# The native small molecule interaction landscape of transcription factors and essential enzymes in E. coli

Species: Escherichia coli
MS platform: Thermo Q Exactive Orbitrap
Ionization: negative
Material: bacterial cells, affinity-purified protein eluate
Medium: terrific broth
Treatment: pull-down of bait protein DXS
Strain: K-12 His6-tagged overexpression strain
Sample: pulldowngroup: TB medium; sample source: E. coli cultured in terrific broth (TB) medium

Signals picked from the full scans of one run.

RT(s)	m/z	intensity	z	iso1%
441	301.005	1.5e5	-	-
441	285.207	4.8e4	-	-
441	229.965	4.8e4	-	-
441	154.050	4.4e4	-	-
443	411.093	1.3e5	-	-
443	467.373	7.5e4	-	-
443	325.274	6.5e4	-	-
443	226.006	4.9e4	-	-
443	284.974	4.9e4	-	-
443	405.213	4.4e4	-	-
443	367.285	3.9e4	-	-
443	241.976	3.7e4	-	-
443	230.945	3.7e4	-	-
444	585.364	1.1e5	-	-
444	297.170	3.8e4	-	-
445	243.018	6.0e4	-	-
445	196.902	4.7e4	-	-
445	355.176	4.4e4	-	-
445	295.830	4.2e4	-	-
446	335.171	8.8e4	-	-
446	411.347	6.0e4	-	-
446	327.217	5.6e4	-	-
446	315.057	5.4e4	-	-
446	189.131	5.0e4	-	-
446	197.154	4.9e4	-	-
446	441.262	4.8e4	-	-
446	194.045	4.4e4	-	-
446	277.180	3.8e4	-	-
447	226.071	6.0e4	-	-
447	216.087	5.3e4	-	-
447	210.076	4.9e4	-	-
447	183.138	4.8e4	-	-
447	261.098	3.7e4	-	-
449	149.096	5.0e4	-	-
449	353.160	4.7e4	-	-
449	373.044	4.4e4	-	-
449	174.954	4.1e4	-	-
449	339.181	4.1e4	-	-
449	209.154	4.0e4	-	-
450	149.060	1.5e5	-	-
450	311.222	5.7e4	-	-
450	181.086	4.3e4	-	-
450	200.173	4.1e4	-	-
450	259.819	3.6e4	-	-
451	136.047	1.5e5	-	-
451	409.166	1.2e5	-	-
451	337.184	1.1e5	-	-
451	223.133	9.3e4	-	-
451	283.191	4.6e4	-	-
452	399.990	1.7e5	-	-
452	365.175	7.6e4	-	-
452	311.974	7.2e4	-	-
452	387.184	6.9e4	-	-
452	123.080	3.8e4	-	-
454	731.477	1.6e5	-	-
454	708.454	1.1e5	-	-
454	468.243	9.4e4	-	-
454	219.102	8.7e4	-	-
454	673.357	8.6e4	-	-
454	375.024	8.0e4	-	-
454	733.454	6.6e4	-	-
454	132.922	5.3e4	-	-
454	339.145	5.0e4	-	-
454	125.096	4.8e4	-	-
454	170.045	4.6e4	-	-
454	185.100	4.0e4	-	-
456	459.202	1.5e5	-	-
456	352.285	1.1e5	-	-
456	115.919	9.7e4	-	-
456	297.279	8.2e4	-	-
456	164.060	6.8e4	-	-
456	230.986	5.2e4	-	-
457	399.202	4.8e4	-	-
457	138.055	4.5e4	-	-
457	403.233	4.2e4	-	-
458	359.262	1.7e5	-	-
458	299.026	1.5e5	-	-
458	160.060	1.2e5	-	-
458	223.797	7.6e4	-	-
458	221.800	5.7e4	-	-
458	423.261	5.5e4	-	-
458	177.040	4.9e4	-	-
458	475.178	4.7e4	-	-
458	261.098	4.6e4	-	-
458	392.236	4.2e4	-	-
458	375.166	4.0e4	-	-
459	257.066	3.9e4	-	-
460	439.379	1.4e5	-	-
460	470.261	1.2e5	-	-
460	353.306	1.1e5	-	-
460	439.125	1.1e5	-	-
460	653.301	8.4e4	-	-
460	247.009	7.7e4	-	-
460	265.262	4.3e4	-	-
460	194.045	4.2e4	-	-
460	193.086	4.1e4	-	-
460	177.091	4.0e4	-	-
460	170.995	3.6e4	-	-
460	383.170	3.5e4	-	-
462	313.238	1.3e5	-	-
462	367.230	6.8e4	-	-
462	341.180	5.9e4	-	-
462	431.228	4.5e4	-	-
462	203.146	4.3e4	-	-
462	401.218	4.1e4	-	-
463	509.421	5.2e4	-	-
463	144.054	3.8e4	-	-
463	225.185	3.7e4	-	-
464	327.253	6.9e4	-	-
464	332.173	5.8e4	-	-
464	247.173	5.6e4	-	-
464	227.056	4.0e4	-	-
465	669.296	1.6e5	-	-
465	498.256	6.2e4	-	-
465	230.945	5.0e4	-	-
465	369.155	4.4e4	-	-
465	399.238	4.4e4	-	-
466	364.270	1.0e5	-	-
466	345.246	7.8e4	-	-
466	319.140	4.0e4	-	-
466	136.039	3.9e4	-	-
468	122.023	8.9e4	-	-
468	207.087	7.6e4	-	-
468	219.087	7.4e4	-	-
468	293.124	6.0e4	-	-
468	134.864	5.9e4	-	-
468	301.093	5.7e4	-	-
468	361.186	4.9e4	-	-
468	407.229	4.8e4	-	-
468	343.212	4.4e4	-	-
468	551.176	4.2e4	-	-
468	171.084	4.2e4	-	-
469	146.024	1.6e5	-	-
469	417.212	6.4e4	-	-
469	231.050	4.1e4	-	-
470	125.899	1.6e5	-	-
470	457.316	1.2e5	-	-
470	429.212	6.2e4	-	-
470	349.186	5.8e4	-	-
470	345.192	4.5e4	-	-
471	165.018	1.3e5	-	-
471	224.027	6.4e4	-	-
471	167.034	5.1e4	-	-
471	359.207	5.0e4	-	-
471	123.007	4.5e4	-	-
471	225.149	4.1e4	-	-
472	240.058	7.9e4	-	-
472	241.056	5.5e4	-	-
474	314.077	1.5e5	-	-
474	297.047	1.5e5	-	-
474	315.075	1.0e5	-	-
475	355.285	1.1e5	-	-
477	271.228	3.9e4	-	-
478	163.112	1.2e5	-	-
478	185.100	3.9e4	-	-
480	499.363	8.3e4	-	-
480	159.102	4.3e4	-	-
480	136.039	4.2e4	-	-
480	170.118	3.0e4	-	-
481	493.426	5.1e4	-	-
482	125.899	1.0e5	-	-
482	381.337	7.5e4	-	-
482	293.124	4.8e4	-	-
482	158.045	4.5e4	-	-
482	119.034	4.1e4	-	-
482	255.160	4.0e4	-	-
482	155.946	4.0e4	-	-
483	315.181	1.3e5	-	-
483	299.186	1.1e5	-	-
483	317.037	8.8e4	-	-
483	481.426	8.3e4	-	-
483	244.997	7.6e4	-	-
483	389.076	6.8e4	-	-
483	202.071	4.6e4	-	-
483	283.058	4.1e4	-	-
483	247.118	3.7e4	-	-
486	327.218	6.3e4	-	-
487	261.189	5.4e4	-	-
487	138.018	5.1e4	-	-
487	449.043	4.4e4	-	-
488	271.191	5.9e4	-	-
488	551.467	5.8e4	-	-
490	235.170	1.6e5	-	-
490	220.146	1.0e5	-	-
490	241.180	7.4e4	-	-
490	216.095	5.1e4	-	-
492	475.178	5.0e4	-	-
493	305.124	6.1e4	-	-
493	232.924	5.7e4	-	-
493	450.222	5.4e4	-	-
493	125.096	5.3e4	-	-
493	417.212	4.9e4	-	-
494	207.138	1.4e5	-	-
494	373.045	1.3e5	-	-
494	191.107	6.8e4	-	-
494	348.275	6.5e4	-	-
494	405.213	5.6e4	-	-
494	228.087	5.5e4	-	-
494	339.145	4.8e4	-	-
495	327.218	5.8e4	-	-
